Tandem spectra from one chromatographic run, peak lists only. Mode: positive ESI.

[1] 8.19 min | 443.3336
strong (>30%): 443.3338
medium (5-30%): 84.0996 338.3381 142.0690 169.9881 164.9338 387.1293 137.1373 147.1216 163.1111 331.1373 161.1420 133.0024 290.9781 385.2737 367.1843 191.1908 121.0650

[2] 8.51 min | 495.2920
strong (>30%): 185.0833 495.2905 139.0811 493.2722
medium (5-30%): 321.1313 167.0745 93.0818 262.1453 224.1077 435.2775 323.1407 96.0914 164.1075 238.2225 121.0704 384.1698 381.1486 433.2606

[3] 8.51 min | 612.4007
strong (>30%): 612.4035
medium (5-30%): 552.3702 389.2575 609.3631 279.1978 286.1423 309.1528 316.1931 383.1224 239.0884 199.1123 312.2115 334.2189 607.5430 371.2439 442.2557 115.0848 354.2126

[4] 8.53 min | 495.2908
strong (>30%): 495.2953 185.0856 167.0742 435.2752 168.0768
medium (5-30%): 121.0714 323.1453 493.2765 165.0577 383.1615 355.2760 179.1315 177.1312 183.0685 278.1393 184.0788 324.1496 321.1753

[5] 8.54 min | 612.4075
strong (>30%): 612.4011
medium (5-30%): 175.1390 117.0994 280.2018 207.0691 157.1152 326.3041 332.2158 415.2570 473.3030 359.8769 353.2724 139.0806 233.1864 350.1727 115.0806 186.1234 242.8504

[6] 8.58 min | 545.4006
strong (>30%): 545.3992
medium (5-30%): 111.1257 164.9413 529.7362 187.1200 407.3726 147.9882 293.1553 107.9740 151.1166 375.2534 257.0913 297.2776 324.9840 315.1760 327.2131 128.0767 233.8707

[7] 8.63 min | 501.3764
strong (>30%): 501.3730
medium (5-30%): 123.0845 195.0716 184.0753 169.0949 197.0533 149.0686 144.0874 194.9994 254.1516 417.3060 167.0720 95.0577 179.0704 331.1923 223.0657 221.0233 222.0500

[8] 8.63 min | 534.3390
strong (>30%): 534.3372
medium (5-30%): 422.2174 423.2141 143.0220 521.1697 249.8633 430.3272 279.1745 204.1731 108.0980 279.1447 478.2761 191.0888 194.1205 95.0965 474.1595 135.1218 115.0285

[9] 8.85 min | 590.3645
strong (>30%): 590.3619 280.1544 474.2789 262.1427 588.3481
medium (5-30%): 234.1459 528.3262 281.1323 530.3465 531.3408 418.2235 217.1427 216.1404 478.2470 280.1967 244.1358 471.3292 193.0611

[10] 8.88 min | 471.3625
strong (>30%): 471.3653
medium (5-30%): 403.1026 141.0943 235.1703 361.2429 177.1020 373.3071 363.1836 108.0607 401.2011 176.0666 329.1610 378.9626 233.2294 307.1114 400.2700 454.0929 184.8914

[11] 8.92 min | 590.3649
strong (>30%): 590.3645 530.3416
medium (5-30%): 531.3502 588.4226 587.4106 262.1437 244.1335 416.2096 280.1558 470.3202 419.2190 96.0895 73.0596 419.2116 528.3255 476.2872 441.3198 418.2107

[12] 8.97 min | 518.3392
strong (>30%): 518.3358
medium (5-30%): 515.3526 515.3969 143.0226 213.0879 107.0992 516.3928 232.1258 283.2543 311.2005 516.3467 133.0663 64.0865 421.2007 113.1419 161.0321 175.0972 228.8184

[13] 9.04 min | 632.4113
strong (>30%): 632.4100
medium (5-30%): 460.2683 520.2891 521.2893 573.4000 572.3866 575.3564 503.2937 576.3836 251.0912 461.2728 408.1684 352.1589 348.1426 420.2754 402.2690 630.4036 458.2408

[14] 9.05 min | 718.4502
strong (>30%): 718.4474 658.4271
medium (5-30%): 659.4382 334.1680 224.1430 354.1863 507.5145 276.1833 355.1821 655.3917 265.0982 434.1787 715.4464 335.2137 607.3124 207.1948 464.2328 577.5208

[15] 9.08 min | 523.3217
strong (>30%): 523.3198
medium (5-30%): 521.3111 264.1206 463.4163 242.2797 411.1903 190.1335 191.1297 165.1299 233.1291 179.0780 327.2988 367.8386 99.0954 163.1182 192.1395 519.9850 236.1327

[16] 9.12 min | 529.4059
strong (>30%): 529.4045
medium (5-30%): 319.2722 527.3779 225.0815 418.2243 176.1274 178.0610 418.4682 118.9788 198.0759 249.7753 307.7704 177.0862 385.3474 445.3211 453.2803 488.2701 173.0780

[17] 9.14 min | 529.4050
strong (>30%): 529.4075
medium (5-30%): 115.0251 87.0559 162.0667 179.0943 121.0889 232.8929 225.0726 421.9073 267.0925 327.1572 389.2986 227.0914 373.2344 167.0721 197.0840 242.1719 487.2822

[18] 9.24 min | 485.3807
strong (>30%): 485.3813
medium (5-30%): 357.2687 389.1658 226.0461 125.1226 177.0944 483.3846 151.1534 167.1468 483.3286 359.8885 137.0675 323.2416 147.0637 246.2446 137.0116 305.1783 190.1039

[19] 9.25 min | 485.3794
strong (>30%): 485.3816
medium (5-30%): 281.1306 387.3632 326.8677 458.3598 118.0936 143.0869 467.3706 155.0834 305.1776 98.9946 313.2694 359.2545 153.1292 359.2093 259.1669 324.1385 405.3606

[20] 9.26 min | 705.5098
strong (>30%): 705.5078
medium (5-30%): 184.0775 341.3018 419.3751 662.0814 702.7994 250.1491 565.5405 184.8887 211.0552 334.1736 591.4523 135.1217 260.8208 643.4022 703.5513 254.9696 322.1696

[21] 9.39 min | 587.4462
strong (>30%): 587.4464
medium (5-30%): 184.9780 263.2310 87.0515 155.1158 421.3032 390.4014 164.9336 204.0737 281.2675 315.1583 533.3841 195.0605 238.1212 145.0912 478.2310 495.0179 154.0925

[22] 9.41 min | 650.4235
strong (>30%): 650.4258 590.4020 591.4021 568.4171 456.2948
medium (5-30%): 184.8941 284.1505 457.2962 569.4133 438.2791 592.4041 344.1691 306.2099 480.2603 478.2666 326.1606 491.3757 251.1215

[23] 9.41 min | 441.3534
strong (>30%): 441.3540
medium (5-30%): 363.3201 149.1340 361.3109 423.2882 95.0983 112.1063 387.9308 126.1114 217.1279 296.2535 112.1273 329.1949 439.3476 314.8547 184.8927 215.1991 125.0645

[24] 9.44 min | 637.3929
strong (>30%): 211.0984 637.3935 635.3705
medium (5-30%): 212.0972 271.1186 577.3720 576.3857 463.2286 634.3442 290.1814 188.0798 104.9532 351.0994 215.1117 336.1948 161.1797 280.1627 193.0892

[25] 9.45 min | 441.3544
strong (>30%): 441.3534
medium (5-30%): 250.1492 222.2010 231.0219 153.9939 191.0806 277.2846 229.2157 217.1280 289.0988 184.9753 328.1803 157.0303 97.1112 319.3289 398.3040 421.3970 305.7163

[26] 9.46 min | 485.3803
strong (>30%): 485.3789
medium (5-30%): 177.1684 353.8613 372.1640 125.1025 95.0907 173.1356 111.0838 104.9573 427.3020 97.1112 155.0787 387.3207 483.2893
weak (<5%): 467.1564 231.0613 340.8398 400.3302

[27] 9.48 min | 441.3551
strong (>30%): 441.3540
medium (5-30%): 259.1192 227.1709 139.0689 399.2246 135.0479 177.1736 98.9927 97.0720 386.1908
weak (<5%): 87.0522 155.1183 217.0637 223.8576 361.3188 86.0666 301.8983 411.3784

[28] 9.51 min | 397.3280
strong (>30%): 397.3275
medium (5-30%): 235.2464 97.1100 90.9862 309.2084 95.0964 123.0895 134.0195 143.0916 191.1818 353.1805 204.9007 137.9739 191.1881 121.1063 174.0284 341.2467 263.2307

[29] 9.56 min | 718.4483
strong (>30%): 718.4452 658.4247
medium (5-30%): 716.4295 117.0974 659.4279 334.1674 233.1768 291.2200 115.0806 175.1350 387.2375 551.3622 505.3243 180.1119 375.2418 519.2903 657.4153 619.4106

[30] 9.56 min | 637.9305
strong (>30%): 636.4005 576.3914 635.3712 635.4167 180.1092 203.1318 261.1731 200.1242 323.2376 199.8591 284.8080 456.4557 157.1306 287.1857 584.3821 258.1632 221.1387 341.3058

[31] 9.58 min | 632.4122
strong (>30%): 632.4119
medium (5-30%): 630.3887 572.3917 293.1730 266.1426 308.1500 573.3933 267.1451 460.2682 518.2681 337.2160 165.0995 373.0999 334.1640 574.3896 458.2537 519.2667
weak (<5%): 460.3625

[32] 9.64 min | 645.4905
strong (>30%): 645.4899
medium (5-30%): 643.4382 642.4160 285.1316 250.0805 207.1037 642.9323 196.0698 223.0983 241.1124 213.1163 349.2549 342.1809 339.7400 477.3948 275.2003 413.2073 181.8851

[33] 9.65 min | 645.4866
strong (>30%): 645.4910
medium (5-30%): 267.0894 205.0832 643.4673 223.1106 533.3156 280.1545 221.0767 586.3936 87.0504 331.1913 341.1681 315.2008 424.1889 405.0131 642.4179 223.0197 154.0532

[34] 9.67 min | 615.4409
strong (>30%): 615.4430
medium (5-30%): 612.3855 87.0725 248.1377 274.9489 221.1412 447.3445 199.9880 188.0970 549.3300 183.0660 177.1136 506.2965 347.1655 612.2794 268.8362 347.9771 377.2085

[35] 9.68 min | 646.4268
strong (>30%): 646.4255
medium (5-30%): 234.1472 586.4003 280.1534 589.3732 644.4140 535.3051 534.3052 283.1158 475.2867 207.1392 322.1711 474.2806 362.1582 536.2932 223.0980 241.1104 281.1627

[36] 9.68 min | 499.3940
strong (>30%): 499.3954
medium (5-30%): 442.3302 110.1116 134.0701 370.9983 381.0858 385.2531 232.9926 255.0995 479.8373 238.1055 124.0927 137.1346 496.5043 305.1669 109.1092 153.1659 269.1361

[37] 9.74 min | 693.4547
strong (>30%): 693.4520
medium (5-30%): 437.2147 691.4432 690.4346 505.3512 125.1135 279.2477 507.3639 211.0938 305.1397 227.1350 333.1585 656.4371 227.1799 634.4195 270.1093 690.4736 313.2838

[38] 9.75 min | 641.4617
strong (>30%): 234.1509 477.3185 639.4327 280.1540 278.1401 207.1397 262.1447
medium (5-30%): 532.2845 478.3183 533.3086 281.1422 584.3912 472.2667 360.1413 223.0965 283.2622 297.1533 235.1611

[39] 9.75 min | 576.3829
strong (>30%): 576.3823
medium (5-30%): 188.1143 574.4835 535.4016 144.0798 573.3477 210.1208 466.2373 498.9532 455.7383 107.9740 124.0996 90.9882 152.0882 205.1970 87.0541 140.0904 421.2951

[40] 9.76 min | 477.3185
strong (>30%): 477.3178 365.1926
medium (5-30%): 153.0586 366.1972 419.3231 243.1968 236.1269 119.0873 125.0714 305.1740 475.3761 300.0020 341.3099 121.1118 147.0589 127.1091 159.1097 311.2959

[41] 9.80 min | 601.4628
strong (>30%): 601.4634
medium (5-30%): 267.1575 509.2313 372.1829 109.1046 390.2129 443.8959 239.2360 181.1002 554.4210 107.0548 178.9985 181.9519 239.0331 463.1819 533.3795 381.3192 196.0055

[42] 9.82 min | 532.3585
strong (>30%): 532.3572
medium (5-30%): 143.0298 364.2449 89.0683 377.6750 477.3107 419.2814 343.2140 206.1174 133.0869 309.1839 530.8432 144.0800 166.0918 182.8940 490.3052 509.8993 530.3311

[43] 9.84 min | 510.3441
strong (>30%): 510.3451
medium (5-30%): 195.1297 467.3533 133.0915 166.0965 473.3110 507.3498 248.1222 392.2374 193.1273 281.1706 134.8492 226.1053 251.0899 144.0848 444.7544 179.1792 381.8081

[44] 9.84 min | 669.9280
strong (>30%): 669.9307 87.0536 229.1463 157.1134 200.1175 281.1672
medium (5-30%): 255.1505 175.1472 117.1451 226.9580 234.1866 367.1796 291.2249 667.4555 186.1286 263.1211 261.1804 319.2136

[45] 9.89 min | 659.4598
strong (>30%): 659.4588
medium (5-30%): 599.4393 269.1502 547.3373 551.3288 465.3307 495.2639 600.4476 353.2065 577.4542 607.3898 439.2049 487.3104 417.2790 334.1294 237.1163 601.4311 418.2739

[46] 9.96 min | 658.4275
strong (>30%): 658.4284
medium (5-30%): 655.4614 607.3873 551.3276 656.4742 235.1520 234.1168 577.4518 111.9905 142.0166 364.2649 401.2729 375.6806 438.2640 193.0971 465.3360 495.2584 203.1320

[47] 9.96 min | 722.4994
strong (>30%): 685.4348
medium (5-30%): 607.3897 686.4394 552.3245 551.3319 663.4553
weak (<5%): 608.3989 175.1341 495.2636 305.1510 664.4780 685.5529 722.5099 184.0788 495.3059 720.5135 379.2251 414.2604

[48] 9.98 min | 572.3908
strong (>30%): 572.3905
medium (5-30%): 460.2654 248.1305 348.1382 266.1394 570.4267 512.3687 202.1241 400.2469 177.0887 267.1346 458.3186 514.3619 513.3651 148.0485 288.1214 349.1464 205.1142

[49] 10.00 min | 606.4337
strong (>30%): 276.1619 606.4340 258.1484 322.1628
medium (5-30%): 277.1578 364.1750 336.1796 494.3093 236.1407 217.1281 235.1340 337.1780 435.2874 259.1693 495.3080 480.9751 603.4206 174.9054

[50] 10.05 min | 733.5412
strong (>30%): 733.5413
medium (5-30%): 184.0756 177.1206 247.0996 145.0936 597.5888 673.5422 662.4348 185.0782 343.2033 457.2798 649.4730 273.2052 677.4273 148.0922 477.3376 456.9738 663.4431

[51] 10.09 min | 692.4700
strong (>30%): 689.5150 690.5195 692.4666
medium (5-30%): 632.4465 633.4529 255.1604 690.4327 610.4762 520.3365 607.3815 498.3451 608.3893 632.5284 157.0553 285.1548 292.2100 358.1293 627.0311

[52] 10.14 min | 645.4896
strong (>30%): 645.4905
medium (5-30%): 235.1278
weak (<5%): 119.1024 401.9703 156.9432 632.4233 535.2819 98.0654 115.0784 97.1053 117.1043 360.2653 532.3655 175.1343 353.2257 386.1673 99.0857 124.0995

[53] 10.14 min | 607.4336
strong (>30%): 607.4373 434.2914 322.1642 217.1234 276.1581 258.1512 494.3049 364.2433 85.1123 605.3452 382.1897 388.2874 364.1673 604.4263 235.1357 125.1024 155.1133 605.3912

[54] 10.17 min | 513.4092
strong (>30%): 513.4106
medium (5-30%): 372.1786 252.1745 146.9236 377.1805
weak (<5%): 317.1725 388.0753 313.2164 382.3286 123.0476 495.0747 228.2504 291.8256 494.3187 446.4033 365.7829 191.1490 337.8182

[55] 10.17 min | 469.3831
strong (>30%): 469.3849
medium (5-30%): 275.0940 255.1504 95.0924 362.9977 427.3093 428.5141 429.3169 178.0156 221.2211 429.2139 125.1333 230.1945 189.0224 173.0620 174.1306 451.3180 225.0842

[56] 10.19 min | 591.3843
strong (>30%): 591.3813 310.3116 211.0621 479.2686 532.3633
medium (5-30%): 327.3415 421.2498 589.3758 193.0534 479.2630 309.3257 267.1297 213.0802 286.1354 531.3632 588.4323 311.3163 481.2679

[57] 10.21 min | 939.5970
strong (>30%): 939.5974
medium (5-30%): 528.2977 471.2353 415.1765
weak (<5%): 527.2969 693.3595 677.3485 581.2335 582.2285 276.2039 693.4210 751.4400 273.0996 472.2399 473.2438 694.3691 471.3339 749.4332

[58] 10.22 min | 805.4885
strong (>30%): 415.1744 471.2373 527.3008 528.3002 619.2890 416.1761
medium (5-30%): 675.3525 472.2440 583.3613 637.3086 581.2336 582.2303 163.1142 323.1868 149.0659 731.4133 418.1844 620.2896

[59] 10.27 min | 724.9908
strong (>30%): 685.4319 686.4388
medium (5-30%): 687.4415 229.1453 663.4524 203.1336 722.4859 721.4843 607.3856 87.0521 664.4630 643.5842 546.3621 206.1318 258.1596 200.1267 518.8213 200.2132

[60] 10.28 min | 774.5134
strong (>30%): 774.5154
medium (5-30%): 772.4948 714.4861 175.1425 715.4912 352.1725 260.1639 713.4885 184.0749 306.1679 692.2964 316.1514 140.0413 316.7561 397.3099 661.3676 215.1440 304.1559

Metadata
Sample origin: Mus musculus
Acquired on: maXis
Study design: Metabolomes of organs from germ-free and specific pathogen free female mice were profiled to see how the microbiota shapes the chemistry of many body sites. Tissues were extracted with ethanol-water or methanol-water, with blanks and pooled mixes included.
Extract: ethanol-water (9:1)
Sex: female
Method: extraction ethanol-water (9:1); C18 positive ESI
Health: healthy
Genotype: specific pathogen free
Data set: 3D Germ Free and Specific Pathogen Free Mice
